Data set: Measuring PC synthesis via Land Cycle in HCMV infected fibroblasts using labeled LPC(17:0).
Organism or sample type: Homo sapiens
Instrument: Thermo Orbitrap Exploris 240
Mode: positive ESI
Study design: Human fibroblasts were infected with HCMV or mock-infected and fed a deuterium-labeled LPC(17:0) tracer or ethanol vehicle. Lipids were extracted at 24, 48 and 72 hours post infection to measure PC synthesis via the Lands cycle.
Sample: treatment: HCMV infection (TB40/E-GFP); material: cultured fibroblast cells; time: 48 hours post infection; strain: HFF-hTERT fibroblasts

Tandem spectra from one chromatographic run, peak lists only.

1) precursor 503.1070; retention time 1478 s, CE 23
53.9389	20
124.0455	23
149.0452	29
167.0553	24
202.0656	35
281.0509	22
299.0608	100
415.0362	73

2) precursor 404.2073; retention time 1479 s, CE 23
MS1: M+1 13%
103.9215	93
135.9188	89
154.8593	91
187.0708	92
283.1004	99
354.9376	100

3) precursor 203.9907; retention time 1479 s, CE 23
46.3538	13
48.2341	11
48.3138	11
52.8785	14
59.5798	11
71.6906	12
104.4657	11
146.2273	12
146.3795	13
186.5097	12
195.3782	14
203.9904	100

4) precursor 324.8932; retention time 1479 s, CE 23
54.3157	81
54.6495	77
55.0058	88
56.5492	100
56.9106	80
65.7287	88
80.3994	79
134.4583	82
162.6822	81

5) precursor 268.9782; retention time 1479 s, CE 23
67.1031	81
68.0663	85
70.8730	80
86.7287	87
90.0909	80
111.4178	92
111.8079	91
115.6928	100
152.2433	82
171.5482	87
202.2462	78
227.4162	93

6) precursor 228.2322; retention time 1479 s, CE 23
58.4130	27
64.0401	25
80.1629	26
97.6592	27
110.2005	35
111.3612	29
186.8423	30
228.2326	100

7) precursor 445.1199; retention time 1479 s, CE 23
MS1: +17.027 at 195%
58.8901	41
61.0696	34
230.9036	33
359.0289	100
359.4342	37

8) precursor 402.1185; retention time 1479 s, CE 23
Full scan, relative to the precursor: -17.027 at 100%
164.2092	100
206.8311	91
253.2990	83

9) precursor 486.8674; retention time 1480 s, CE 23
77.8998	93
90.8660	87
157.8912	89
264.0284	89
397.1284	98
461.9876	100
465.3537	91

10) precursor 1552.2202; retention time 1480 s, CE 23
156.8128	63
164.2582	69
215.3594	70
313.0413	69
316.5067	100
317.5068	92
421.2712	70
515.8576	74
601.3562	93
771.1776	74
1507.3623	71

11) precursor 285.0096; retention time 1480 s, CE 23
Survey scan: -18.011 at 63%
76.8740	84
85.0904	87
86.0396	96
100.1372	100
152.9904	76
199.8282	74

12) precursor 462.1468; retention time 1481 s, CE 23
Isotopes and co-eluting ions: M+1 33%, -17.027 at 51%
82.9358	78
154.8936	91
170.0368	81
196.8567	75
276.3138	100

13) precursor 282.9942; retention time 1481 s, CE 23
52.2917	85
52.6116	100
61.0035	90
66.2941	82
69.6655	81
70.1987	77
80.2009	78
92.9127	91
120.2842	83
282.9944	96

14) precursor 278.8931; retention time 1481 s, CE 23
77.9668	100
234.9608	95

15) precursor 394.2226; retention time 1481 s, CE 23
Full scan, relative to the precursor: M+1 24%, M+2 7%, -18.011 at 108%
113.0959	100
208.0379	93
304.0077	91

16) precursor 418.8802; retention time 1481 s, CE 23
52.1017	89
53.4061	89
54.3431	85
59.8475	87
62.0697	83
63.0719	85
74.3616	100
74.6487	88
78.4868	85
91.8411	88
151.6470	96
153.3058	88
172.3325	82
350.8921	91

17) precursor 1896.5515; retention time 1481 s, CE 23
221.1586	90
275.4862	88
281.3424	76
282.9152	91
372.1882	86
758.9595	100
801.9236	99
1032.4050	92
1191.9341	98

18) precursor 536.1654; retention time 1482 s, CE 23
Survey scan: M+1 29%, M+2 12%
93.9747	24
200.1182	26
202.8083	30
281.0517	25
299.0612	100
329.2034	23
336.3358	26
415.0370	52
418.2715	28
468.0237	23
503.1050	48

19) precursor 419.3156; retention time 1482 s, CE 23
51.9911	78
88.9784	100
105.8767	81
183.9494	87

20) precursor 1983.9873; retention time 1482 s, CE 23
174.4273	78
182.9172	73
206.7186	76
206.7797	100
233.7458	75
385.3243	78
407.5854	90
535.0457	88
632.3268	74
727.0245	90
1101.5809	76

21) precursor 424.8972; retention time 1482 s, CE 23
102.0308	83
103.8702	86
285.1465	98
318.9052	99
337.1177	100

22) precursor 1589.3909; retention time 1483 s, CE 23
247.8140	91
297.0344	100
419.3364	99
470.5445	91
575.8723	95
611.7939	93
703.5641	91

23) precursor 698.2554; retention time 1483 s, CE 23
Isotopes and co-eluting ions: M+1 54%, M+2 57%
121.9959	39
156.0238	37
239.0946	100
295.1025	46
325.0511	38
369.1226	89
369.1855	39
472.6660	36

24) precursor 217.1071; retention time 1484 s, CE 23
102.9701	16
155.0705	25
217.1068	100

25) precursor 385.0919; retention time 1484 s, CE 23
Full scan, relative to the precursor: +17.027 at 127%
55.0735	8
116.9175	7
133.8329	8
222.0984	9
246.7462	8
320.2393	10
385.0916	100

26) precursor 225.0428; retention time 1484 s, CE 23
58.9624	50
88.9783	60
206.0896	57
225.0433	100

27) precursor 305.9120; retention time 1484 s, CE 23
51.7226	90
55.6029	76
60.3071	90
70.9960	81
71.5128	84
92.7144	80
110.3566	85
132.0780	100
191.7638	90
229.3045	96
237.4829	79
249.0735	84

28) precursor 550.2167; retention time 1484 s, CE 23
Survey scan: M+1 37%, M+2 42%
111.0425	100
137.0733	94
191.9984	95
302.0220	80
357.7460	84

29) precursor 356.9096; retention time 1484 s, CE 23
53.9097	83
56.9298	93
65.0471	79
76.9100	67
81.0689	77
151.0191	76
177.1159	90
249.0548	95
287.0070	100
354.9073	77

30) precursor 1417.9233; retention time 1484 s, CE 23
246.8579	92
431.4506	86
435.4171	84
437.9173	88
522.9263	100

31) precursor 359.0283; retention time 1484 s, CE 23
54.0980	100
82.6802	90
90.1804	85
94.9148	76
98.5594	81
141.7334	94

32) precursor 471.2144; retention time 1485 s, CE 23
64.9986	21
314.7968	21
347.9467	23
471.2156	100

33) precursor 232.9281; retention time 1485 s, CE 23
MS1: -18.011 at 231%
162.8656	73
210.9510	80
214.9182	100

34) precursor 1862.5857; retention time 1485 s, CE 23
173.6719	76
193.5102	79
401.4004	73
550.5698	88
625.5380	75
857.8799	77
1045.3320	75
1080.4031	83
1100.1661	100
1152.1206	74
1849.2534	84

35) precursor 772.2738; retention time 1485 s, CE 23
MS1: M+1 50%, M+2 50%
80.9482	86
88.9782	100
110.1114	79
246.8015	90
308.7589	81
510.1718	71
595.0352	78
617.7014	78

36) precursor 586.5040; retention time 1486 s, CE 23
63.2146	79
79.4337	89
88.6556	90
92.8366	81
95.4071	92
102.7191	83
106.3998	81
112.2688	81
124.5915	91
130.5013	87
247.2776	100
264.9498	88

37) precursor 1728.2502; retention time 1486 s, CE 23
165.4630	88
298.8696	100
315.8546	100
677.1218	96
783.5411	95
1712.9564	92

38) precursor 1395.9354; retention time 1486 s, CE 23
245.3495	100
486.3125	87
1081.1903	81

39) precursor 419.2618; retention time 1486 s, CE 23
57.8934	70
84.9652	82
350.8935	100
383.2729	84

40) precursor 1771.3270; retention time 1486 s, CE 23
160.6534	52
167.2999	54
202.0887	100
225.4074	58
285.1522	51
285.9283	50
544.0646	60
607.2049	61
652.1847	59
688.6363	59
714.5053	60
797.6304	65
806.0260	54
811.3604	56

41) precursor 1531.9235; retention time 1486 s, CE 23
169.8334	78
332.0483	98
353.2115	89
433.2155	82
562.5735	100
569.0093	100
644.0979	86
1191.6322	91

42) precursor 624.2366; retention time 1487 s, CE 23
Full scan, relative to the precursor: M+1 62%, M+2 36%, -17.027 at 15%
79.9830	90
85.1106	82
87.8763	80
163.7989	91
184.0050	85
195.1814	84
206.2485	78
239.0952	91
295.1041	100
309.8727	88
402.3446	99
423.4553	86
443.4519	86

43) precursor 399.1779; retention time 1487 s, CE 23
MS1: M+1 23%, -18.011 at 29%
100.9396	3
180.8306	3
181.7967	3
202.0887	5
399.1775	100

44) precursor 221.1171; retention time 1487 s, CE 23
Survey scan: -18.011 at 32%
70.9423	6
72.0708	6
88.9775	7
90.9765	32
210.0448	5
221.1172	100

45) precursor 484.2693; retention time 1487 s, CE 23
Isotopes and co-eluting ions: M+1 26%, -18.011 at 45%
57.9208	43
68.0059	46
83.0687	44
98.9603	46
329.4076	41
484.2755	100

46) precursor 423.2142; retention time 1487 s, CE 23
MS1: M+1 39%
52.0282	8
55.9573	7
58.9453	9
125.9629	8
154.0310	8
423.2138	100

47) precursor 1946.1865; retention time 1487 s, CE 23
157.4431	85
168.5225	80
170.7026	100
279.1685	79
401.1024	94
516.1035	90
1616.6866	88

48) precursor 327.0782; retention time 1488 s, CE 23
60.9916	37
98.9712	39
153.0426	39
199.8082	40
202.0656	74
230.7650	46
300.1273	42
327.0789	100

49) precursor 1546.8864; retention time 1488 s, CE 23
155.1237	85
228.2926	85
479.2440	80
502.8935	92
560.5775	96
582.6989	82
1110.6478	100

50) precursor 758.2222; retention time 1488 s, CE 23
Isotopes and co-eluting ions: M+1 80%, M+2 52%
149.0450	10
167.0556	13
202.0658	7
221.0849	15
225.0433	9
239.0951	22
281.0511	27
295.1044	9
299.0617	100
341.0189	10
355.0704	48
359.0293	34
369.1240	5
415.0370	41
429.0891	57
503.1075	52
748.9113	4
758.2214	9

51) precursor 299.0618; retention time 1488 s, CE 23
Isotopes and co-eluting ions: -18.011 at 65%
76.9730	46
128.9129	43
138.9145	43
238.1248	47
281.0508	47
299.0618	100

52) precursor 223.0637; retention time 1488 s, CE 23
66.9161	19
66.9259	17
95.1148	15
223.0636	100

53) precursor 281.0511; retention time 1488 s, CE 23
123.6725	37
252.6136	38
261.7542	50
281.0515	100

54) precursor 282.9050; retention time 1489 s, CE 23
128.8736	100
175.0044	94
208.1247	94

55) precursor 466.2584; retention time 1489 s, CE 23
71.0701	83
282.8886	87
304.2592	78
319.8130	100
366.4115	75

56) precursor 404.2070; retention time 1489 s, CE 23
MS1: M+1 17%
88.8649	38
145.8360	53
183.9250	44
194.9279	42
202.0658	100
332.3963	42

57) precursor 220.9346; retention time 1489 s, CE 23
59.9407	19
90.9766	100

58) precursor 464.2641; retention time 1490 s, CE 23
64.0930	76
72.9998	80
135.9035	85
165.9068	92
257.2268	98
272.0322	100
348.2860	92
356.9189	89

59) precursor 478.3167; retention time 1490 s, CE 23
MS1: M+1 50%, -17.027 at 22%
60.9956	92
103.0890	86
143.9183	88
179.1386	82
193.9149	90
268.2445	100
430.2102	83

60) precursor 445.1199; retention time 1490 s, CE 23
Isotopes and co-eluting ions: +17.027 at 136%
181.8986	46
198.9402	51
250.0341	43
333.0042	46
359.0276	100
366.0034	41
420.3745	42
